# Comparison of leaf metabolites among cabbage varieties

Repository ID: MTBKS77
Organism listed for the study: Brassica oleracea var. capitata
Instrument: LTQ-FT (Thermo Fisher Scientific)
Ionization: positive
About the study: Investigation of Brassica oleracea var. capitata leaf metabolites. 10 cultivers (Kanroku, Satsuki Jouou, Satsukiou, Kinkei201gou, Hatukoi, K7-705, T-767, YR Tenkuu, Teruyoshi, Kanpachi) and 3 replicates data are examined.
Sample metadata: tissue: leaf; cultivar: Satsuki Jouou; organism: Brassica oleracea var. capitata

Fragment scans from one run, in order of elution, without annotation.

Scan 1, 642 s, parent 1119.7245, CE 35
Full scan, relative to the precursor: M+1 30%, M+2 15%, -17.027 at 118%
abundant:
1043.274	1062.198

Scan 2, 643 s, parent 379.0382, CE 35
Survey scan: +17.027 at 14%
abundant:
310.933
less abundant:
309.927

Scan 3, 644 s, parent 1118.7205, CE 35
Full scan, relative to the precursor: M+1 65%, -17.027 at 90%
abundant:
1087.319

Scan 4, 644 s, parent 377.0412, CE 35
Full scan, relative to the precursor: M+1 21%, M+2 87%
abundant:
308.018	308.956

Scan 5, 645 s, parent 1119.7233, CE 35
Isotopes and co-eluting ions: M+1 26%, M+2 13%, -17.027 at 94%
abundant:
464.851	894.772	1087.096

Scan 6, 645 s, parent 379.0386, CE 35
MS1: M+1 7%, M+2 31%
abundant:
310.015	310.986

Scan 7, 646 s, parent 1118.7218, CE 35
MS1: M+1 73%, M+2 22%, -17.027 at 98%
abundant:
1002.131

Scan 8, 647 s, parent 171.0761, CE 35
abundant:
153.122
less abundant:
130.146	135.157	139.110	154.190
low abundance:
111.065	113.126	129.129	142.968

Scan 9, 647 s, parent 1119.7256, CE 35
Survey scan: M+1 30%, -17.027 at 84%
abundant:
1089.933

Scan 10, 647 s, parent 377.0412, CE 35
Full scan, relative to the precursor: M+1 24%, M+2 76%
abundant:
309.005
less abundant:
307.991

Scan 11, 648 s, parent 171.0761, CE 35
abundant:
89.104	153.131
less abundant:
139.064	154.196
low abundance:
130.137	135.126	143.184

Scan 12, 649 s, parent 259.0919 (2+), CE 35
abundant:
130.099

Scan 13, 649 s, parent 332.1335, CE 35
abundant:
314.104
less abundant:
152.087	170.119
low abundance:
136.082

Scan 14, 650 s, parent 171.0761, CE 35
abundant:
89.087	153.149
less abundant:
139.164
low abundance:
130.092	135.143	143.137	150.114	154.063

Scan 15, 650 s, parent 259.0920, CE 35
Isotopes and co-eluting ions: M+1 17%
abundant:
185.063	217.798	230.994	240.956
less abundant:
90.077	109.023	171.078	188.933	199.037	214.071	215.072	216.824	223.858	227.269	228.077	242.104
low abundance:
98.954	110.878	115.095	148.059	172.198	181.019	200.177

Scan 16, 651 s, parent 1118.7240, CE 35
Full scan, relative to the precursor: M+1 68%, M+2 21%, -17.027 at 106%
abundant:
1041.379

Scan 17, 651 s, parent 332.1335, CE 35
abundant:
314.192
less abundant:
152.088	170.191
low abundance:
136.113

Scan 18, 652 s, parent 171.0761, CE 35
abundant:
153.184
less abundant:
125.076	130.081	139.076	143.090	150.189	154.145
low abundance:
99.108	111.094	141.123

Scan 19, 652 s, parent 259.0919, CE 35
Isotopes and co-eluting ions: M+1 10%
abundant:
130.170

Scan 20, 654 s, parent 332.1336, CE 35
abundant:
314.167
less abundant:
152.172	170.118
low abundance:
108.134

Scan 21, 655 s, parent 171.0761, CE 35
abundant:
89.106	153.105
less abundant:
139.097
low abundance:
111.127	125.150	130.173	154.127

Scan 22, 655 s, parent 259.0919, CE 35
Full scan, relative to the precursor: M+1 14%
abundant:
130.075

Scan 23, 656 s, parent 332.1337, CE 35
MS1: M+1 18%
abundant:
314.176
less abundant:
152.175	170.118

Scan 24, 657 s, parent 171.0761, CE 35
abundant:
153.114
less abundant:
125.124	130.088	154.068
low abundance:
83.115	97.105	141.121	150.041	159.147

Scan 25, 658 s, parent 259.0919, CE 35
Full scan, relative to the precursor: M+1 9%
abundant:
130.074

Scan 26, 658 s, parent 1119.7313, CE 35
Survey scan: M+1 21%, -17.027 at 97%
abundant:
431.303	987.461

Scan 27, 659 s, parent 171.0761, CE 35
abundant:
89.112	153.083
less abundant:
72.079	130.104	139.051	154.101
low abundance:
111.092	129.049

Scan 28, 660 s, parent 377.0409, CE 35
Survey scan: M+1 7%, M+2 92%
abundant:
307.993	308.981

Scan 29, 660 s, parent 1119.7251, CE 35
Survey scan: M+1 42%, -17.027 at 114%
abundant:
609.542

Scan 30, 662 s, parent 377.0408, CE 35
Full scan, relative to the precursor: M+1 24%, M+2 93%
abundant:
308.109	309.058
